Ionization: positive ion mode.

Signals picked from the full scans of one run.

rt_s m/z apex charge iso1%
582 109.512 7.1e0 - -
582 110.951 5.7e0 - -
583 156.987 2.2e1 - -
583 252.861 1.7e1 - -
583 155.000 1.7e1 - -
583 159.965 1.6e1 - -
584 177.050 6.1e0 - -
585 391.278 2.0e1 - -
585 259.858 1.1e1 - -
585 101.096 9.1e0 - -
586 154.966 3.3e1 - -
586 153.123 1.2e1 - -
587 187.925 2.9e1 - -
587 250.862 1.6e1 - -
587 211.429 1.2e1 - -
588 183.923 1.8e1 - -
588 297.078 1.6e1 - -
588 256.853 7.1e0 - -
589 133.932 9.1e0 - -
590 135.968 2.7e1 - -
590 119.955 2.3e1 - -
590 245.879 2.1e1 - -
590 113.014 1.0e1 - -
590 106.903 7.1e0 - -
591 100.958 3.0e1 - -
591 130.965 2.0e1 - -
591 392.276 6.7e0 - -
592 313.899 1.3e1 - -
592 223.986 1.3e1 - -
592 158.006 1.2e1 - -
592 171.148 9.1e0 - -
592 195.992 6.1e0 - -
593 209.189 3.4e1 - -
593 181.924 2.6e1 - -
593 126.966 1.4e1 - -
593 103.962 1.2e1 - -
593 135.929 8.1e0 - -
593 361.775 6.1e0 - -
593 121.959 6.1e0 - -
594 125.965 3.2e1 - -
